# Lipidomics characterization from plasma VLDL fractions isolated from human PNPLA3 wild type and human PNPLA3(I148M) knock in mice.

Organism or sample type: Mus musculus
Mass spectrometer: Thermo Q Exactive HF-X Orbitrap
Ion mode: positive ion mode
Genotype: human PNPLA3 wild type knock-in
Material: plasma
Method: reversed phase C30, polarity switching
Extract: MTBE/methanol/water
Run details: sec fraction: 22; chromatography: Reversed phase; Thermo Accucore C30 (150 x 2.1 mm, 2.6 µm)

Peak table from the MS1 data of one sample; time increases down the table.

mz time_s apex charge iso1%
321.2642 1495 1.8e5 - -
272.1858 1495 1.4e5 - -
432.2382 1496 1.9e5 - -
339.2503 1496 1.5e5 - -
409.1982 1497 2.6e5 - -
593.5687 1497 1.9e5 - -
1014.9987 1497 1.8e5 - -
353.2295 1497 1.6e5 - -
332.1490 1497 1.6e5 - -
815.7168 1497 1.5e5 - -
297.1670 1497 1.5e5 - -
225.0894 1497 1.3e5 - -
1071.0604 1498 4.0e5 - -
252.1811 1498 1.7e5 - -
249.1460 1498 1.5e5 - -
228.1457 1498 1.5e5 - -
388.2541 1499 2.5e5 - -
211.0965 1499 2.0e5 - -
311.1827 1499 1.7e5 - -
1044.0311 1499 1.7e5 - -
249.1327 1499 1.5e5 - -
1029.0134 1499 1.4e5 - -
537.5058 1500 2.0e5 - -
1100.0941 1500 1.8e5 - -
649.6311 1500 1.4e5 - -
283.2243 1501 4.0e5 - -
989.8625 1501 2.5e5 - -
308.2432 1501 2.5e5 - -
787.6883 1501 2.4e5 - -
248.1868 1501 2.3e5 - -
278.2689 1501 2.1e5 - -
276.1566 1501 2.0e5 - -
335.2188 1501 2.0e5 - -
722.7216 1501 2.0e5 - -
261.2424 1501 1.9e5 - -
204.1594 1501 1.9e5 - -
743.6778 1501 1.9e5 - -
295.1513 1501 1.5e5 - -
261.1961 1501 1.8e5 - -
294.2279 1501 1.5e5 - -
270.1559 1501 1.4e5 - -
374.3027 1502 4.7e5 - -
209.1649 1502 1.7e5 - -
224.1500 1503 1.5e5 - -
452.3582 1504 1.9e5 - -
998.0285 1504 1.8e5 - -
278.1600 1504 1.6e5 - -
203.1503 1504 1.6e5 - -
522.5092 1504 1.6e5 - -
1071.9406 1504 1.5e5 - -
637.6248 1505 2.1e5 - -
1128.1247 1505 1.9e5 - -
214.1802 1505 1.5e5 - -
420.3320 1505 1.4e5 - -
701.5828 1505 1.3e5 - -
509.4748 1506 2.0e5 - -
990.8657 1506 2.0e5 - -
1012.0144 1506 1.9e5 - -
577.5692 1506 1.9e5 - -
329.2447 1506 1.7e5 - -
440.3138 1506 1.6e5 - -
245.1609 1506 1.4e5 - -
739.5725 1507 4.7e5 1 55
1098.0886 1507 4.1e5 - -
231.1201 1507 2.3e5 - -
757.6931 1507 2.3e5 - -
705.5909 1507 2.3e5 - -
593.5687 1507 2.0e5 - -
444.3237 1507 1.9e5 - -
233.1011 1507 1.5e5 - -
321.1664 1507 1.5e5 - -
455.3774 1508 2.8e5 - -
210.0850 1508 2.0e5 - -
222.1348 1508 2.0e5 - -
262.0503 1508 1.8e5 - -
1077.1612 1508 2.5e5 - -
246.1202 1508 2.4e5 - -
1096.1083 1508 1.8e5 - -
668.6176 1508 1.8e5 - -
286.2376 1508 1.8e5 - -
357.1518 1508 1.6e5 - -
279.1577 1508 1.5e5 - -
735.6379 1508 1.5e5 - -
338.2174 1509 1.7e5 - -
293.2086 1510 1.8e5 - -
360.3235 1510 1.7e5 - -
791.6896 1510 1.6e5 - -
549.4817 1511 1.8e5 - -
815.7166 1511 1.8e5 - -
1154.1529 1513 2.8e5 - -
1013.9965 1513 2.4e5 - -
320.2558 1513 2.3e5 - -
329.0049 1513 1.8e5 - -
798.7199 1513 1.7e5 - -
272.1855 1513 1.6e5 - -
740.7010 1513 1.6e5 - -
212.1493 1514 2.5e5 - -
494.4770 1514 1.7e5 - -
621.5999 1514 1.5e5 - -
874.7860 1515 5.7e5 - -
421.3644 1515 1.6e5 - -
325.2598 1515 1.4e5 - -
263.1249 1517 4.8e5 - -
341.2661 1517 4.4e5 - -
207.0851 1517 3.8e5 - -
248.1119 1517 2.7e5 - -
343.2239 1517 2.4e5 - -
210.0984 1517 2.0e5 - -
261.1960 1517 1.8e5 - -
226.1912 1518 5.4e5 - -
297.1219 1518 4.7e5 - -
224.1758 1518 4.2e5 - -
282.1174 1518 3.2e5 - -
281.1595 1518 2.7e5 - -
212.1757 1518 2.4e5 - -
271.1763 1518 2.4e5 - -
429.3189 1518 2.2e5 - -
341.1568 1518 2.1e5 - -
373.1832 1518 2.1e5 - -
343.2456 1518 2.1e5 - -
419.3147 1518 1.9e5 - -
252.1085 1518 1.9e5 - -
214.1298 1519 4.9e5 - -
443.3345 1519 4.6e5 - -
207.1492 1519 3.3e5 - -
210.1602 1519 3.1e5 - -
457.2771 1519 2.9e5 - -
309.2278 1519 2.7e5 - -
320.1463 1519 2.1e5 - -
257.1142 1519 2.0e5 - -
415.3032 1520 5.8e5 - -
261.1307 1520 5.6e5 - -
243.1814 1520 5.6e5 - -
279.1813 1520 5.4e5 - -
317.1567 1520 5.2e5 - -
243.1097 1520 5.0e5 - -
269.1971 1520 4.8e5 - -
295.2128 1520 4.5e5 - -
235.1186 1520 4.2e5 - -
258.1560 1520 4.0e5 - -
243.1452 1520 4.0e5 - -
240.1080 1520 3.8e5 - -
385.2923 1520 3.6e5 - -
255.1448 1520 3.6e5 - -
276.1567 1520 3.2e5 - -
341.2294 1520 3.1e5 - -
280.1389 1520 2.7e5 - -
241.1294 1520 2.7e5 - -
311.2075 1520 2.6e5 - -
220.1191 1520 2.6e5 - -
395.2399 1520 2.2e5 - -
283.1761 1521 5.8e5 - -
241.0956 1521 5.7e5 - -
295.2490 1521 5.5e5 - -
287.1823 1521 5.2e5 - -
231.1450 1521 5.2e5 - -
254.1242 1521 5.1e5 - -
361.2324 1521 4.9e5 - -
244.1403 1521 4.0e5 - -
267.1442 1521 3.9e5 - -
231.1350 1521 3.5e5 - -
249.1337 1521 3.4e5 - -
365.2292 1521 3.3e5 - -
293.2697 1521 3.0e5 - -
218.1263 1521 3.0e5 - -
293.1970 1521 3.0e5 - -
262.1292 1521 3.0e5 - -
391.2444 1521 2.9e5 - -
249.2072 1521 2.8e5 - -
247.0778 1521 2.8e5 - -
241.0695 1521 2.8e5 - -
285.1920 1521 2.8e5 - -
305.1572 1521 2.6e5 - -
413.3230 1521 2.4e5 - -
263.2229 1521 2.4e5 - -
297.2285 1521 2.4e5 - -
307.2128 1521 2.2e5 - -
297.1920 1521 2.1e5 - -
257.0703 1521 2.1e5 - -
343.2340 1521 2.0e5 - -
257.1360 1521 1.6e5 - -
362.9260 1522 5.8e5 - -
283.2127 1522 5.5e5 - -
268.1767 1522 5.5e5 - -
413.2257 1522 5.2e5 - -
455.2354 1522 5.1e5 - -
260.1353 1522 4.9e5 - -
355.2087 1522 4.7e5 - -
277.1404 1522 4.6e5 - -
430.9137 1522 4.6e5 - -
282.1558 1522 4.5e5 - -
248.1505 1522 4.1e5 - -
267.1564 1522 4.1e5 - -
228.1456 1522 4.0e5 - -
219.1604 1522 4.0e5 - -
357.1879 1522 3.9e5 - -
205.0195 1522 3.5e5 - -
411.2099 1522 3.5e5 - -
296.1332 1522 3.3e5 - -
291.1558 1522 3.3e5 - -
